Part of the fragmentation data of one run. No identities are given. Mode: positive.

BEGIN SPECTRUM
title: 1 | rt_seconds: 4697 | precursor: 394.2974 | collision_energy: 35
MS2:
1) 148.9431 19
2) 159.1862 18
3) 186.8378 16
4) 203.1095 12
5) 210.7627 9
6) 219.1769 21
7) 271.2444 18
8) 293.9500 9
9) 335.3245 43
10) 340.9308 69
11) 352.9770 50
12) 359.3128 15
13) 375.8018 52
14) 377.4467 100
END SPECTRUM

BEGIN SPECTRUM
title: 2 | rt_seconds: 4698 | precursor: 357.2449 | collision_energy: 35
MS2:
1) 245.0419 6
2) 315.7615 6
3) 321.1273 4
4) 339.2291 100
END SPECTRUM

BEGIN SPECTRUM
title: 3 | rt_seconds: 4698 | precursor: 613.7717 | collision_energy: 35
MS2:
1) 278.9246 4
2) 327.2651 9
3) 354.3035 9
4) 398.2296 7
5) 399.4144 7
6) 402.6696 4
7) 412.3046 5
8) 563.1674 11
9) 567.0491 6
10) 567.9933 7
11) 578.0801 4
12) 595.2974 10
13) 596.3242 100
14) 597.2634 12
END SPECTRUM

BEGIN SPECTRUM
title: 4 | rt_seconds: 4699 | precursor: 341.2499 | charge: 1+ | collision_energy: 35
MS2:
1) 247.1895 4
2) 305.1412 4
3) 323.3688 100
END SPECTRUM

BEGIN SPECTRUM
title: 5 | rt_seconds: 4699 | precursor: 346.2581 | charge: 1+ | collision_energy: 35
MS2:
1) 165.0734 29
2) 183.1996 24
3) 189.1747 23
4) 197.0889 27
5) 211.0751 49
6) 217.1962 25
7) 251.2355 23
8) 253.1720 19
9) 275.1329 100
10) 293.3213 85
11) 310.2330 48
12) 311.1019 51
13) 328.3299 84
14) 329.1257 30
END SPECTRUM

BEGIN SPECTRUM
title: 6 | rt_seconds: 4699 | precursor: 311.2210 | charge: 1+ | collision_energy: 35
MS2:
1) 143.0333 4
2) 197.1247 3
3) 251.2777 7
4) 253.0511 8
5) 275.2968 18
6) 293.1827 100
END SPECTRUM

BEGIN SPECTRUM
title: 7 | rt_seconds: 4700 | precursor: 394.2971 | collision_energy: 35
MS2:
1) 157.0429 10
2) 177.8851 8
3) 179.7857 31
4) 196.0753 30
5) 217.1453 14
6) 229.0233 47
7) 320.6783 78
8) 333.8373 33
9) 340.9377 57
10) 345.1091 26
11) 349.9385 11
12) 351.0250 12
13) 376.3731 100
14) 377.2646 98
END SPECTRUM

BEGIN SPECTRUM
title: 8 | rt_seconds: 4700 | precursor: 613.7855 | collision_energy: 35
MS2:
1) 357.8289 81
2) 410.3054 16
3) 491.9961 13
4) 595.4911 82
5) 596.2800 100
END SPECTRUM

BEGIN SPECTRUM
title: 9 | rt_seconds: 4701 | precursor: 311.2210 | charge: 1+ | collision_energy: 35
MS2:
1) 197.1123 3
2) 211.1654 4
3) 225.0662 4
4) 227.1278 3
5) 253.1232 10
6) 275.2769 16
7) 293.2529 100
END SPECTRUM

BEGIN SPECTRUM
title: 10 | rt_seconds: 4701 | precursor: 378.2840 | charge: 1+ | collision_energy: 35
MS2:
1) 113.0708 7
2) 120.9830 10
3) 151.0863 9
4) 155.0181 21
5) 177.0041 9
6) 199.1944 6
7) 207.0550 17
8) 219.9980 6
9) 228.0237 9
10) 241.2831 6
11) 342.7143 36
12) 360.2227 100
13) 361.1202 42
14) 364.2435 7
END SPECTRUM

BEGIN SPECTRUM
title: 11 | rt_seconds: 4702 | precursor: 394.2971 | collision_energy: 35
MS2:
1) 150.0037 7
2) 158.8788 10
3) 196.9725 12
4) 222.1442 13
5) 243.1440 8
6) 312.2168 20
7) 323.1449 33
8) 336.2779 25
9) 341.2601 69
10) 345.3165 8
11) 353.1897 11
12) 363.4185 16
13) 376.3295 100
14) 377.0881 65
END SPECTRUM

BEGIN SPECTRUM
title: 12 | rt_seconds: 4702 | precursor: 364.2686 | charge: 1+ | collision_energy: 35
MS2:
1) 220.8536 10
2) 235.0558 13
3) 237.0834 17
4) 252.2544 18
5) 264.2458 12
6) 277.3044 17
7) 289.1605 17
8) 323.0538 12
9) 324.3041 12
10) 333.9794 18
11) 342.0060 21
12) 347.1404 100
13) 356.2619 14
14) 358.0431 10
END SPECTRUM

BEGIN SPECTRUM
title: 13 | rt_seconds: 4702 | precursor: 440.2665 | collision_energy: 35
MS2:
1) 147.1847 7
2) 171.0534 7
3) 185.2230 8
4) 199.1732 5
5) 243.0227 6
6) 274.1311 7
7) 330.1971 5
8) 339.2791 6
9) 345.3387 5
10) 380.8078 9
11) 387.9430 7
12) 395.3399 8
13) 422.0010 100
14) 422.8665 12
END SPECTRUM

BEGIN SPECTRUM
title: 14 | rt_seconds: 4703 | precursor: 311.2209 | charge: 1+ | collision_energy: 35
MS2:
1) 211.0652 4
2) 225.2386 5
3) 239.0619 5
4) 253.1646 5
5) 275.2418 14
6) 293.2236 100
END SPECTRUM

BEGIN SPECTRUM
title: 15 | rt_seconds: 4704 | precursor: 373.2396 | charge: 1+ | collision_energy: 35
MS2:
1) 165.1119 5
2) 209.0306 4
3) 225.2536 6
4) 265.2970 19
5) 279.2759 21
6) 281.2665 22
7) 284.9585 5
8) 324.1797 6
9) 325.3627 6
10) 327.2186 8
11) 337.2217 11
12) 338.2901 7
13) 355.1242 100
14) 356.1366 8
END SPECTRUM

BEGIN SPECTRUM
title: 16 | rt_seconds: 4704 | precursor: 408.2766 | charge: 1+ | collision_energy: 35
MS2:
1) 135.1455 9
2) 265.1901 11
3) 273.2179 8
4) 309.1608 9
5) 323.2358 33
6) 341.2274 45
7) 355.1213 10
8) 359.0028 33
9) 363.0639 19
10) 367.2572 12
11) 372.2634 9
12) 373.2170 10
13) 390.4376 100
14) 391.2376 16
END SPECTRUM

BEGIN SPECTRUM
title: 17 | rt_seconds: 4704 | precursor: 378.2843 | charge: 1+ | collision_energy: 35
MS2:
1) 136.9303 19
2) 141.1197 13
3) 155.1416 33
4) 173.0758 15
5) 183.2188 26
6) 216.8665 13
7) 268.0712 16
8) 289.2728 21
9) 329.0316 24
10) 343.6734 43
11) 346.9928 19
12) 360.0587 100
13) 361.1040 100
14) 369.9551 18
END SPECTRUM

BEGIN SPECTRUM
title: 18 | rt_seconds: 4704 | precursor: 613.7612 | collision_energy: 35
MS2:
1) 310.9728 5
2) 358.0971 6
3) 366.8321 4
4) 399.4150 6
5) 413.1592 8
6) 427.3841 4
7) 445.2233 7
8) 495.5380 6
9) 535.4863 9
10) 547.3780 8
11) 585.7984 6
12) 595.9359 100
13) 596.5638 22
14) 597.2637 23
END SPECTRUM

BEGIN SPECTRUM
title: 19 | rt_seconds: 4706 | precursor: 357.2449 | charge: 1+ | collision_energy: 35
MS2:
1) 162.8560 4
2) 246.9673 6
3) 251.1488 20
4) 265.2153 10
5) 315.1613 5
6) 323.1016 4
7) 341.2922 100
END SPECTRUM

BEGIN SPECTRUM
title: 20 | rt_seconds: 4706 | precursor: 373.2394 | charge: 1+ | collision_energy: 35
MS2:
1) 168.9953 7
2) 172.9377 6
3) 209.2613 7
4) 229.2681 5
5) 243.1151 5
6) 265.0863 18
7) 279.1563 29
8) 281.1904 10
9) 286.9143 4
10) 312.9000 9
11) 327.1723 10
12) 337.3454 12
13) 355.1545 100
14) 356.1870 8
END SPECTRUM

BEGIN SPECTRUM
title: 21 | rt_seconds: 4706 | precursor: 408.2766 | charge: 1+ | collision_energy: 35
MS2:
1) 168.9621 7
2) 213.1329 9
3) 265.1660 7
4) 279.0988 6
5) 286.8036 9
6) 327.0417 13
7) 341.3906 40
8) 344.3240 8
9) 345.0858 6
10) 355.2116 7
11) 362.4232 6
12) 373.2244 37
13) 390.3236 100
14) 391.2351 30
END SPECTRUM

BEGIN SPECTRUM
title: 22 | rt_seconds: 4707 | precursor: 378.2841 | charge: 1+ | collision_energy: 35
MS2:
1) 147.0325 8
2) 169.0532 8
3) 193.1659 23
4) 199.0476 7
5) 215.9837 9
6) 217.0884 8
7) 223.0887 8
8) 279.2620 8
9) 289.0950 16
10) 291.0725 7
11) 328.7789 9
12) 343.3122 9
13) 360.1087 100
14) 361.0569 36
END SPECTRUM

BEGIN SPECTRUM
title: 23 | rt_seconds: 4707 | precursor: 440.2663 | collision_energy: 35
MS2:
1) 211.0794 12
2) 225.0366 21
3) 277.3125 11
4) 283.0499 15
5) 293.3065 35
6) 313.1298 11
7) 316.6964 11
8) 346.0911 14
9) 355.1395 10
10) 388.9794 16
11) 394.1316 18
12) 404.2692 12
13) 421.9597 100
14) 425.7619 21
END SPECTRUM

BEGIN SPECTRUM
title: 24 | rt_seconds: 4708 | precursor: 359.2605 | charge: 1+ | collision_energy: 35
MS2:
1) 251.2914 14
2) 265.2932 14
3) 273.2814 4
4) 323.3745 5
5) 341.3205 100
END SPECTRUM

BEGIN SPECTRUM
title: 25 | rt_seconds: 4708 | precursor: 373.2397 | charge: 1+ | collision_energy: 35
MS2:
1) 117.0643 5
2) 172.9779 5
3) 176.9571 4
4) 239.2195 5
5) 243.1810 8
6) 255.1420 4
7) 265.2303 7
8) 279.2379 23
9) 281.0457 10
10) 319.2720 5
11) 327.2573 8
12) 354.6798 16
13) 355.3254 100
14) 357.3687 4
END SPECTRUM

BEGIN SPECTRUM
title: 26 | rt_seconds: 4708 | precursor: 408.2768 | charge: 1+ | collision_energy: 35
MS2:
1) 257.2970 15
2) 270.8072 9
3) 297.2089 8
4) 323.2897 19
5) 341.2623 11
6) 348.3788 10
7) 355.3528 9
8) 358.9543 10
9) 361.9785 8
10) 367.2676 16
11) 372.8998 12
12) 377.1722 10
13) 390.2141 100
14) 391.3535 18
END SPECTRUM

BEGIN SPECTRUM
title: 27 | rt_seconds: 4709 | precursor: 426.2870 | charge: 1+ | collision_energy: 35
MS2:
1) 140.9640 5
2) 154.9867 8
3) 173.1068 8
4) 289.1259 8
5) 310.0573 8
6) 313.2429 13
7) 337.0504 5
8) 362.3403 7
9) 385.2258 6
10) 390.6857 20
11) 392.3984 5
12) 408.2333 100
13) 409.4116 12
14) 417.4921 9
END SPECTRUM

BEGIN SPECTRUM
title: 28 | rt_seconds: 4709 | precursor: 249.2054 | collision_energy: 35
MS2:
1) 116.8504 8
2) 172.9919 100
3) 174.9959 7
4) 189.1542 5
5) 231.0038 13
END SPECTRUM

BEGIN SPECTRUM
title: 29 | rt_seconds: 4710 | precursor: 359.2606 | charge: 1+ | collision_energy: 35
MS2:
1) 247.0366 3
2) 251.2462 17
3) 265.2693 7
4) 341.2050 100
END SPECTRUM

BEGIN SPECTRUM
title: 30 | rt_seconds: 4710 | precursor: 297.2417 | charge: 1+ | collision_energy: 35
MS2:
1) 197.1517 6
2) 211.1166 4
3) 237.2599 3
4) 239.0715 9
5) 261.1315 6
6) 279.1562 100
7) 281.0182 6
END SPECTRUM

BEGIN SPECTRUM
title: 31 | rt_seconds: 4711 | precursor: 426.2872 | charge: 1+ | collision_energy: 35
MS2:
1) 148.9527 11
2) 172.1992 6
3) 181.1828 5
4) 237.9362 10
5) 265.2530 5
6) 304.3375 9
7) 339.4158 19
8) 365.1299 5
9) 366.3695 5
10) 369.3860 4
11) 399.2856 10
12) 408.2456 100
13) 409.0742 25
14) 418.8411 4
END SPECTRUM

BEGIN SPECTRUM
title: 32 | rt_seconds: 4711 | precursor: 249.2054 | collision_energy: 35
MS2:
1) 100.9363 7
2) 114.9019 36
3) 116.8772 12
4) 173.0270 100
5) 221.1983 4
6) 231.1782 13
END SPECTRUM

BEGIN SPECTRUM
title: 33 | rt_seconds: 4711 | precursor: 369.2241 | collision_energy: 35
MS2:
1) 147.0207 12
2) 150.9302 23
3) 164.0822 11
4) 213.9383 11
5) 221.2018 39
6) 263.1533 12
7) 266.9846 14
8) 273.1959 22
9) 281.1772 54
10) 293.0203 13
11) 323.3416 12
12) 327.3300 37
13) 341.1163 12
14) 351.3544 100
END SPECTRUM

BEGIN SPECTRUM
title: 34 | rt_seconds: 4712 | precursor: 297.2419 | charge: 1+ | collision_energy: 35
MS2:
1) 197.0027 6
2) 221.1178 4
3) 239.0814 6
4) 261.2626 4
5) 279.1777 100
END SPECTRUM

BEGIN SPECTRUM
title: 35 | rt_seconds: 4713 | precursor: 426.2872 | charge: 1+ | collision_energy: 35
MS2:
1) 144.1517 15
2) 227.2713 11
3) 234.1362 5
4) 237.2432 13
5) 364.1167 11
6) 377.2460 4
7) 385.1197 37
8) 408.2625 100
9) 409.4020 10
END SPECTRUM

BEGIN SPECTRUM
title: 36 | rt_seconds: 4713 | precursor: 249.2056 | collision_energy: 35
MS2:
1) 114.9568 24
2) 133.0044 6
3) 173.0791 100
4) 174.8425 17
5) 231.0571 8
6) 240.0873 3
END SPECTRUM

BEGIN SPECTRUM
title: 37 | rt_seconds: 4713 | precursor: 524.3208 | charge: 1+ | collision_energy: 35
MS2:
1) 296.1632 4
2) 313.1199 6
3) 456.4333 3
4) 505.1676 9
5) 507.2141 100
END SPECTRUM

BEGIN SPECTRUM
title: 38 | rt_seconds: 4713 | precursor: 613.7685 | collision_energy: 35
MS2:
1) 386.4378 7
2) 397.3385 26
3) 425.6957 33
4) 490.1163 9
5) 516.0600 9
6) 526.3210 5
7) 528.8716 5
8) 532.4044 5
9) 567.4214 7
10) 568.6465 16
11) 570.5489 14
12) 595.2650 10
13) 596.2424 100
END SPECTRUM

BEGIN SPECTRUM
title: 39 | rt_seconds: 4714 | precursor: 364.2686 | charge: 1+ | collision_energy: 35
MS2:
1) 127.0283 11
2) 147.0959 11
3) 155.0443 8
4) 168.9102 11
5) 181.1817 12
6) 275.9091 10
7) 277.2253 14
8) 291.0789 9
9) 301.2918 9
10) 323.1260 15
11) 328.2124 9
12) 329.1234 29
13) 346.1969 100
14) 347.1963 15
END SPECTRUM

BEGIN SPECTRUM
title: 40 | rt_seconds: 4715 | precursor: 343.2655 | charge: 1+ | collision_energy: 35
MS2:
1) 325.2552 100
END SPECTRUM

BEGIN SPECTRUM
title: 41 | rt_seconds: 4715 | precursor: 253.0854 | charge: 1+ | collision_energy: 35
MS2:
1) 102.9378 7
2) 123.0240 9
3) 129.0694 4
4) 150.9963 100
5) 151.9471 8
6) 158.8574 7
7) 165.0242 5
8) 170.2124 4
9) 195.0018 17
10) 211.0322 13
11) 217.2116 23
12) 225.0540 31
13) 235.1600 74
14) 238.2744 10
END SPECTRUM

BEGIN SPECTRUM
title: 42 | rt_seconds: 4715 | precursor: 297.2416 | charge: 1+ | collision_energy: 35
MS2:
1) 183.0879 5
2) 197.0518 5
3) 237.1747 4
4) 239.1931 14
5) 261.0994 7
6) 279.1295 100
END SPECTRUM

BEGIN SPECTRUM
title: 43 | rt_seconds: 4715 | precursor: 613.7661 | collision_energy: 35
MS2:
1) 221.0233 4
2) 315.2186 4
3) 323.0732 5
4) 383.2944 8
5) 448.1740 7
6) 493.0089 10
7) 549.1114 9
8) 551.9988 4
9) 557.0422 4
10) 567.2482 5
11) 581.3604 5
12) 595.4964 24
13) 596.1674 100
14) 604.6985 17
END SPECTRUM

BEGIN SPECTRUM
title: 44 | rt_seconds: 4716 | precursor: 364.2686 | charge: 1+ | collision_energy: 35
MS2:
1) 121.0385 9
2) 122.9503 21
3) 128.9952 8
4) 146.9820 12
5) 149.0121 11
6) 165.0816 15
7) 170.9903 9
8) 189.2431 10
9) 219.2533 10
10) 239.0555 11
11) 277.3201 17
12) 308.3662 8
13) 346.1837 100
14) 346.9508 24
END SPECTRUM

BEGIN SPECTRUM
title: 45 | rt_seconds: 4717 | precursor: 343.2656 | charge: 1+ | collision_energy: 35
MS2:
1) 325.2231 100
END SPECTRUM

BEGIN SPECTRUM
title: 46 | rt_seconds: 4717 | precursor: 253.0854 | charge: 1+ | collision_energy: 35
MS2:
1) 109.1498 11
2) 111.0419 15
3) 124.9276 16
4) 150.8979 99
5) 151.9994 25
6) 184.9675 8
7) 197.1153 15
8) 212.0815 10
9) 217.2646 32
10) 224.8738 11
11) 233.1574 9
12) 235.2670 100
13) 238.1222 39
14) 240.8210 34
END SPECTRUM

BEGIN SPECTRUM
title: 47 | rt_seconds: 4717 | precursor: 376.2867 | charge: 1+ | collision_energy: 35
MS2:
1) 134.9930 5
2) 179.1585 5
3) 220.0598 4
4) 235.1941 6
5) 304.1731 7
6) 313.3269 8
7) 327.1254 12
8) 333.1295 11
9) 341.2042 100
10) 358.3839 14
11) 359.0855 56
12) 359.7060 3
END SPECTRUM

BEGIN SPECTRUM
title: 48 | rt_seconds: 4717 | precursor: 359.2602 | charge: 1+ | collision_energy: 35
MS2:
1) 150.8734 9
2) 165.0721 10
3) 183.1567 10
4) 235.1841 10
5) 239.0902 10
6) 251.1882 8
7) 252.1287 12
8) 275.2427 30
9) 311.1335 17
10) 324.1181 13
11) 324.8287 22
12) 329.1416 9
13) 342.2661 100
14) 343.2444 13
END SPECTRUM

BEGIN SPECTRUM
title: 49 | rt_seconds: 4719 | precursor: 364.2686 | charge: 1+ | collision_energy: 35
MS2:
1) 105.0818 10
2) 128.9137 11
3) 133.0321 9
4) 154.8620 10
5) 193.1752 18
6) 259.2212 10
7) 295.1179 9
8) 303.2262 8
9) 305.0244 9
10) 311.0682 8
11) 313.3242 13
12) 322.9479 15
13) 346.0532 100
14) 347.0968 44
END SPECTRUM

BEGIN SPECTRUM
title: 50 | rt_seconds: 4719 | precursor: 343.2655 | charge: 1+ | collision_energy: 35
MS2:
1) 325.3347 100
END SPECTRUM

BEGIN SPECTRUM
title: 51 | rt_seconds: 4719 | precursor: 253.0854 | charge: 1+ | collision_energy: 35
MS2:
1) 98.8653 6
2) 123.0284 11
3) 128.9808 8
4) 132.9957 8
5) 137.0292 7
6) 151.0058 100
7) 193.0629 6
8) 196.8992 15
9) 207.1364 14
10) 210.9619 20
11) 217.0778 12
12) 225.0232 31
13) 231.2106 6
14) 235.2106 53
END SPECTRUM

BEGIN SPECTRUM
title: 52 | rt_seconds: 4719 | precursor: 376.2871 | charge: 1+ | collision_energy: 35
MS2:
1) 147.1939 10
2) 178.8915 9
3) 182.9611 16
4) 195.9519 11
5) 237.0268 8
6) 241.0592 9
7) 291.1871 11
8) 326.8267 29
9) 328.2505 7
10) 335.0669 13
11) 341.2206 100
12) 357.7092 21
13) 358.4122 25
14) 359.1638 64
END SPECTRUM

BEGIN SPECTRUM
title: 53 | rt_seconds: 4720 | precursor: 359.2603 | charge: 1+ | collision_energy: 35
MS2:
1) 135.0411 12
2) 179.0783 12
3) 190.9690 13
4) 210.9522 22
5) 223.1328 20
6) 241.0192 14
7) 275.2365 29
8) 293.0528 28
9) 310.9760 27
10) 314.9573 12
11) 324.6719 21
12) 341.2337 31
13) 342.1762 100
14) 342.9558 70
END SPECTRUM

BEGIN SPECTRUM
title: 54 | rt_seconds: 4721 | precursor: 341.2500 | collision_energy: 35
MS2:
1) 247.2599 6
2) 299.1652 4
3) 323.3148 100
END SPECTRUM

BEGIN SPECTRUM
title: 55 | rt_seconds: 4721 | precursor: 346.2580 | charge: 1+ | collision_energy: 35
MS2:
1) 137.1220 19
2) 155.1402 15
3) 168.9320 16
4) 187.1220 16
5) 191.1331 22
6) 217.0326 24
7) 253.1593 42
8) 275.2271 88
9) 293.2876 79
10) 297.1593 20
11) 310.3398 24
12) 311.0028 18
13) 328.2451 96
14) 328.9866 100
END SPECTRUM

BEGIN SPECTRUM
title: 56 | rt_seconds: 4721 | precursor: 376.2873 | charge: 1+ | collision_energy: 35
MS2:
1) 137.0108 6
2) 142.8710 7
3) 215.2516 6
4) 259.1933 9
5) 265.1683 10
6) 265.8853 17
7) 272.1006 11
8) 291.2839 23
9) 313.2288 10
10) 326.8977 12
11) 339.8752 8
12) 341.3229 100
13) 358.1067 39
14) 359.0479 87
END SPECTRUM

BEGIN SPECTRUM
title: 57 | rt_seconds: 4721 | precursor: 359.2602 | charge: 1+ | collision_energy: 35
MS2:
1) 161.1014 8
2) 164.9995 8
3) 190.9821 9
4) 193.1034 7
5) 215.1556 7
6) 241.0558 6
7) 251.1773 8
8) 252.2533 7
9) 271.1484 7
10) 275.2796 32
11) 307.1449 8
12) 310.9099 10
13) 342.2282 100
14) 343.2989 8
END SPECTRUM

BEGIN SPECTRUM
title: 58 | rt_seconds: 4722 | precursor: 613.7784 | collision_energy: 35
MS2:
1) 228.1889 12
2) 313.7559 11
3) 353.2217 5
4) 357.1461 7
5) 471.5733 6
6) 509.3110 14
7) 539.2305 14
8) 541.8527 14
9) 558.7868 9
10) 570.2576 12
11) 575.5158 4
12) 577.2106 30
13) 595.1188 72
14) 596.1110 100
END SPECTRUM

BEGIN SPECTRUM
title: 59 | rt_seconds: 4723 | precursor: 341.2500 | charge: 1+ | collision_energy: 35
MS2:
1) 149.0835 3
2) 247.3041 3
3) 323.2849 100
END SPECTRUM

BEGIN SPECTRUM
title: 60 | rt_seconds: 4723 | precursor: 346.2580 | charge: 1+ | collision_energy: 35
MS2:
1) 108.9456 15
2) 142.9954 11
3) 165.0003 15
4) 193.1570 19
5) 207.1744 10
6) 211.0120 14
7) 223.1802 14
8) 275.2045 51
9) 293.1833 32
10) 297.2015 13
11) 310.2184 36
12) 311.0433 32
13) 328.2542 100
14) 329.0961 32
END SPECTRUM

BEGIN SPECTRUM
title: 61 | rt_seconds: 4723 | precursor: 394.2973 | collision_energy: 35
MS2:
1) 142.9009 12
2) 271.2568 20
3) 279.9124 17
4) 297.3536 15
5) 309.3197 35
6) 333.1610 15
7) 343.4187 26
8) 344.9632 24
9) 348.1458 17
10) 353.0797 29
11) 359.3182 14
12) 374.7705 24
13) 376.3828 85
14) 377.2435 100
END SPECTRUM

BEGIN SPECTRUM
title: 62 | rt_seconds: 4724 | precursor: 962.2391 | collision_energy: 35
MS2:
1) 645.5889 47
2) 657.2806 100
END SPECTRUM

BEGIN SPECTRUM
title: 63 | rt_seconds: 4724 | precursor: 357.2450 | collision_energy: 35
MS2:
1) 245.2386 8
2) 339.2938 100
END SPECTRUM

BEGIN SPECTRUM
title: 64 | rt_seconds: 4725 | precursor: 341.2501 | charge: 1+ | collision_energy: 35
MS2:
1) 247.2845 3
2) 323.3458 100
END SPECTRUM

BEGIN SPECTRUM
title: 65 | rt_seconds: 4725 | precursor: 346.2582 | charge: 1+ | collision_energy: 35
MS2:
1) 204.9860 18
2) 211.0975 33
3) 225.0888 21
4) 235.1213 19
5) 253.2412 18
6) 275.2613 36
7) 293.2176 63
8) 295.1863 19
9) 297.2122 15
10) 310.1093 45
11) 311.1436 27
12) 327.2921 35
13) 328.2342 100
14) 329.0703 42
END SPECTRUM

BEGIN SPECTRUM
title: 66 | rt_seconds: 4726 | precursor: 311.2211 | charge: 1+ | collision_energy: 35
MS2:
1) 197.0976 3
2) 211.0751 5
3) 225.0441 3
4) 253.2928 5
5) 275.1902 15
6) 293.1644 100
END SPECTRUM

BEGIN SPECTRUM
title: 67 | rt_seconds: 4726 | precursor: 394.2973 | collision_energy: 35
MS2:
1) 239.9868 16
2) 254.3023 11
3) 283.2915 34
4) 298.9725 12
5) 333.3133 12
6) 341.3851 21
7) 345.1298 22
8) 348.2783 13
9) 352.1399 26
10) 362.7101 34
11) 367.1400 13
12) 376.4347 70
13) 377.3866 100
14) 385.3872 11
END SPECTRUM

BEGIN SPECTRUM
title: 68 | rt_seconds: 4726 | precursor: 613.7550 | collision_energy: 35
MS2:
1) 267.9000 6
2) 357.9838 5
3) 425.3476 24
4) 490.2886 11
5) 509.2767 3
6) 521.2105 11
7) 524.1679 16
8) 528.3710 4
9) 596.0549 100
10) 596.8910 4
END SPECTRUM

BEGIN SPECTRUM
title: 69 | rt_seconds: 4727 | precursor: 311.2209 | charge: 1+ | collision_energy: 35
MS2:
1) 211.0692 3
2) 225.0801 4
3) 251.0948 5
4) 253.1982 3
5) 265.2856 3
6) 275.2826 22
7) 293.1768 100
END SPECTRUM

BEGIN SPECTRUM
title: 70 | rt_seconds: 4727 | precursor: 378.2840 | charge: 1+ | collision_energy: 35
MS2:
1) 144.8941 13
2) 155.0724 15
3) 165.0283 10
4) 196.9577 12
5) 273.2246 31
6) 290.2437 12
7) 301.3466 11
8) 302.3301 16
9) 328.7550 13
10) 336.8947 14
11) 343.2623 12
12) 347.0596 12
13) 360.3831 100
14) 361.2158 52
END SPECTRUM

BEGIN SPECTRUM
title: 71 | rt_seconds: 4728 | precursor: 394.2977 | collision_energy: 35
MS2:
1) 185.2141 26
2) 199.0968 18
3) 205.1956 34
4) 229.0651 71
5) 255.2035 13
6) 341.2524 100
7) 343.3686 8
8) 352.9066 24
9) 359.1278 60
10) 374.2219 41
11) 375.1865 22
12) 376.2204 10
13) 385.2771 71
END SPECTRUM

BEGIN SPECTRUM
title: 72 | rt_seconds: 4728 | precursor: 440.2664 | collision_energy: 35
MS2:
1) 127.8607 12
2) 142.8860 17
3) 152.9521 11
4) 171.0685 14
5) 190.9288 20
6) 197.0881 16
7) 233.2961 27
8) 259.1017 20
9) 324.0559 16
10) 385.8554 20
11) 386.4665 27
12) 405.3053 22
13) 422.1501 100
14) 422.9762 19
END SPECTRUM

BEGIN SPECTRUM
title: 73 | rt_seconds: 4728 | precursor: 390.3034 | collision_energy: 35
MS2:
1) 341.2789 100
2) 355.2658 10
3) 359.0285 14
4) 372.1739 5
5) 373.1320 9
END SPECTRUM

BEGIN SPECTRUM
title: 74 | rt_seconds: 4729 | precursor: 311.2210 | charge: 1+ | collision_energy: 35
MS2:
1) 155.0759 4
2) 195.0943 3
3) 211.1391 4
4) 224.9774 3
5) 251.2866 5
6) 275.2315 18
7) 293.1938 100
END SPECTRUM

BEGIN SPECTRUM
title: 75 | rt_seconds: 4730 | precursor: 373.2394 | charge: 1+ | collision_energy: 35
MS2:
1) 123.0348 5
2) 174.9987 4
3) 197.1524 5
4) 211.2259 10
5) 229.2099 5
6) 255.1831 6
7) 259.1534 4
8) 265.1816 7
9) 273.2548 6
10) 279.2444 24
11) 281.2842 9
12) 327.2319 4
13) 337.3645 14
14) 355.2491 100
END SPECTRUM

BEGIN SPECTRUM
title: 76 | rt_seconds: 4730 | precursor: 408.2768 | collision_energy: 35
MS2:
1) 120.9936 7
2) 154.9511 6
3) 156.9185 12
4) 323.1637 21
5) 337.2022 7
6) 341.3307 26
7) 349.2745 12
8) 359.0234 19
9) 372.2221 18
10) 373.1535 15
11) 377.4616 9
12) 390.4345 100
13) 391.4525 10
14) 399.8067 9
END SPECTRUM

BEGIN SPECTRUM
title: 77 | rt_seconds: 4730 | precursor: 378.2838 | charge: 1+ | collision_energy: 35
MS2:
1) 120.8417 26
2) 122.9201 18
3) 165.1923 16
4) 184.9242 13
5) 233.0227 26
6) 244.9979 18
7) 251.2607 16
8) 289.2251 33
9) 304.2783 18
10) 327.0295 13
11) 329.0118 21
12) 343.0161 45
13) 360.1455 91
14) 361.0325 100
END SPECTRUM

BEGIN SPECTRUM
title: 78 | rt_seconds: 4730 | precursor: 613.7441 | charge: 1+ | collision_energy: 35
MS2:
1) 342.2255 23
2) 343.1815 11
3) 349.3204 16
4) 383.7684 7
5) 387.2420 14
6) 413.4388 9
7) 466.7788 6
8) 542.6808 19
9) 545.0858 19
10) 565.2158 8
11) 578.1793 10
12) 589.7112 7
13) 595.8187 100
14) 596.6241 74
END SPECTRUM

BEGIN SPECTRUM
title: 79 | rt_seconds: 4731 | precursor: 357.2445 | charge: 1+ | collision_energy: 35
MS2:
1) 247.2226 5
2) 251.2834 21
3) 265.2335 16
4) 315.1292 3
5) 323.3590 5
6) 341.2633 100
END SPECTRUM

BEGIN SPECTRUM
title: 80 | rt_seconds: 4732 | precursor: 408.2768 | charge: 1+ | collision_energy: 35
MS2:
1) 211.2260 8
2) 265.1907 44
3) 269.2570 9
4) 323.3466 63
5) 348.9201 8
6) 355.0040 33
7) 358.3387 7
8) 359.1995 10
9) 372.3019 35
10) 373.0291 24
11) 374.0920 11
12) 377.1196 11
13) 390.4755 100
14) 394.4254 11
END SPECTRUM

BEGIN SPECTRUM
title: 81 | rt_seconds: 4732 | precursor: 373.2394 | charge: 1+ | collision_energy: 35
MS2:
1) 131.1150 5
2) 132.0689 6
3) 202.9238 5
4) 215.1281 5
5) 253.2998 6
6) 259.0653 5
7) 265.1690 12
8) 279.2520 46
9) 312.2409 4
10) 319.2481 6
11) 321.2004 7
12) 353.3506 10
13) 355.1694 100
14) 356.4124 7
END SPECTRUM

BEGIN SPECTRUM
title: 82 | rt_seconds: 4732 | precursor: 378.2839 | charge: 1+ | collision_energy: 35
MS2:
1) 106.9823 13
2) 144.9716 8
3) 149.1724 31
4) 296.2426 10
5) 322.8972 11
6) 325.2373 7
7) 332.2059 10
8) 333.3770 9
9) 334.3403 9
10) 342.9492 9
11) 359.6716 22
12) 360.3084 100
13) 360.9582 64
14) 369.6830 27
END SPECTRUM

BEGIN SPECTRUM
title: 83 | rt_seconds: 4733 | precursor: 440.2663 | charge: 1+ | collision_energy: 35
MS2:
1) 149.0306 18
2) 153.9460 10
3) 155.1693 17
4) 170.9397 26
5) 184.9708 20
6) 201.0565 27
7) 225.1932 16
8) 304.2689 42
9) 318.0174 4
10) 339.1443 16
11) 372.7229 14
12) 404.8676 7
13) 422.1561 100
END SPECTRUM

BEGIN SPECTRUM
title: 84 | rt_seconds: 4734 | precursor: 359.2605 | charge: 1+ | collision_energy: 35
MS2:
1) 251.2173 23
2) 265.2056 10
3) 323.2553 5
4) 341.1913 100
END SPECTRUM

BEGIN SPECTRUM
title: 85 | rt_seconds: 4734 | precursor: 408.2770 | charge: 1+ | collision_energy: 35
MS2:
1) 133.0935 14
2) 142.8501 16
3) 172.9450 31
4) 183.1207 31
5) 260.8842 100
6) 264.8491 18
7) 299.1534 52
8) 325.2216 20
9) 341.0997 90
10) 355.3174 18
11) 357.0035 16
12) 359.2560 25
13) 366.9149 83
14) 376.9234 65
END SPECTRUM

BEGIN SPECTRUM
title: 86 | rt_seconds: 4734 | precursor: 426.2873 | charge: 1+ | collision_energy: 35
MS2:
1) 168.9325 45
2) 189.1952 31
3) 203.1886 43
4) 267.9973 27
5) 326.7699 21
6) 365.9403 17
7) 377.0724 20
8) 384.9982 33
9) 390.2997 29
10) 391.1198 35
11) 408.0876 100
12) 408.7069 46
13) 409.4019 38
14) 416.9314 41
END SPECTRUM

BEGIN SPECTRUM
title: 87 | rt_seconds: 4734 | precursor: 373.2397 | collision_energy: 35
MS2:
1) 173.1440 4
2) 200.8947 4
3) 207.0586 4
4) 220.0988 5
5) 225.1115 4
6) 229.0249 3
7) 265.1530 6
8) 273.1970 6
9) 279.3137 21
10) 327.1276 14
11) 337.3675 5
12) 339.2812 3
13) 355.1897 100
14) 356.0974 7
END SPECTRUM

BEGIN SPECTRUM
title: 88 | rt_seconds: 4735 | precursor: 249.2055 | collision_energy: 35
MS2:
1) 98.8781 3
2) 114.9020 27
3) 116.8398 5
4) 172.9904 100
5) 174.9748 9
6) 221.1478 4
7) 229.0479 3
8) 230.9026 14
END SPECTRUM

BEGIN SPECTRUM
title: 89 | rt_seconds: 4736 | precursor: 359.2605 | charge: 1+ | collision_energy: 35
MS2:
1) 247.1594 3
2) 251.1762 17
3) 265.3118 8
4) 315.1432 3
5) 341.2195 100
END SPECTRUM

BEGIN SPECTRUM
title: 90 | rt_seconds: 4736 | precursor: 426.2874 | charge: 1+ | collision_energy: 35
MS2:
1) 191.2301 9
2) 263.2811 10
3) 281.1457 10
4) 313.9937 7
5) 355.3849 10
6) 357.3098 21
7) 363.1624 6
8) 380.3338 8
9) 385.4126 7
10) 391.1511 12
11) 395.3613 18
12) 398.1912 14
13) 408.0583 100
14) 409.3266 10
END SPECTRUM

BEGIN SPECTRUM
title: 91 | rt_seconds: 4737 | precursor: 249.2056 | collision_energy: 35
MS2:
1) 100.9538 6
2) 173.0352 100
3) 174.9624 7
4) 191.1002 9
5) 192.9963 7
6) 207.0070 4
7) 212.9187 3
8) 231.0572 15
END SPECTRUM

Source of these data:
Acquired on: LTQ-FT (Thermo Fisher Scientific)
Sample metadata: blank or medium control
Data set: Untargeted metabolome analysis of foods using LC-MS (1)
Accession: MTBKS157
